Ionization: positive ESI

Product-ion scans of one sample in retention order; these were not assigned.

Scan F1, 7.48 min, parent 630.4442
s [33-100%] at m/z 628.407 / 628.910.
m [8-33%] at m/z 117.091 / 157.103 / 186.124 / 215.145 / 244.166 / 273.186 / 447.293.
w [0-8%] at m/z 81.031 / 99.080 / 101.095 / 115.076 / 157.118 / 175.134 / 206.137 / 233.176 / 302.209 / 389.251 / 505.341 / 563.378.

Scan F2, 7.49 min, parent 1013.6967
s [33-100%] at m/z 1013.696.
w [0-8%] at m/z 133.084 / 1009.740 / 1010.738 / 1011.680.

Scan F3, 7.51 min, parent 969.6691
s [33-100%] at m/z 969.669.
w [0-8%] at m/z 133.087 / 965.722 / 966.717.

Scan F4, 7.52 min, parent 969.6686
s [33-100%] at m/z 969.671.
w [0-8%] at m/z 133.087 / 523.357 / 965.718 / 966.727 / 967.717.

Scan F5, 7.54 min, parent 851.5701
s [33-100%] at m/z 851.571.
m [8-33%] at m/z 793.564.
w [0-8%] at m/z 117.092 / 175.129 / 189.115 / 233.164 / 380.286 / 423.309 / 451.330 / 457.327 / 794.566 / 795.567 / 835.572 / 847.545 / 847.606 / 848.041 / 848.525 / 848.599 / 849.042 / 849.550.

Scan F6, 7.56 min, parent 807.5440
s [33-100%] at m/z 807.544.
m [8-33%] at m/z 749.539.
w [0-8%] at m/z 91.058 / 175.134 / 184.077 / 204.153 / 233.174 / 365.255 / 430.342 / 750.536 / 751.542 / 803.158 / 803.530 / 803.595 / 803.990 / 804.017 / 804.514 / 804.578 / 805.003 / 805.448 / 805.528 / 805.569.

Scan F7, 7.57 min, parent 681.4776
s [33-100%] at m/z 115.074 / 117.090 / 175.131 / 186.123 / 208.138 / 215.145 / 237.160 / 244.165 / 266.179 / 375.227 / 389.251 / 433.279 / 447.292 / 549.361 / 563.377 / 621.407 / 665.437 / 678.488 / 678.915 / 679.457.
m [8-33%] at m/z 81.030 / 324.220.

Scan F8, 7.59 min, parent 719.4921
s [33-100%] at m/z 719.492.
m [8-33%] at m/z 661.483.
w [0-8%] at m/z 89.062 / 115.076 / 117.091 / 157.103 / 175.133 / 184.078 / 311.297 / 411.302 / 617.456 / 662.489 / 663.478 / 699.455 / 703.508 / 715.488 / 715.960 / 716.486 / 716.551 / 716.958 / 717.469.

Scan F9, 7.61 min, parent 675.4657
s [33-100%] at m/z 675.466.
m [8-33%] at m/z 617.457.
w [0-8%] at m/z 99.081 / 115.079 / 117.092 / 157.119 / 204.156 / 233.171 / 313.275 / 425.299 / 618.465 / 619.468 / 620.470 / 671.459 / 671.943 / 672.436 / 672.451 / 672.948 / 673.405 / 673.450 / 673.481 / 673.938.

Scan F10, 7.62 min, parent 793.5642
s [33-100%] at m/z 793.565.
w [0-8%] at m/z 184.072 / 789.548 / 789.616 / 790.614 / 791.535.

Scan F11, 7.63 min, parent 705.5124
s [33-100%] at m/z 705.512.
w [0-8%] at m/z 702.566.

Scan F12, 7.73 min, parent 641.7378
s [33-100%] at m/z 641.736.
m [8-33%] at m/z 89.060 / 133.085 / 639.500 / 639.747 / 640.086.
w [0-8%] at m/z 117.090 / 131.069 / 146.091 / 166.092 / 177.112 / 227.125 / 232.130 / 254.145 / 265.146 / 283.180 / 313.316 / 336.259 / 415.250 / 419.236 / 634.071 / 639.415.
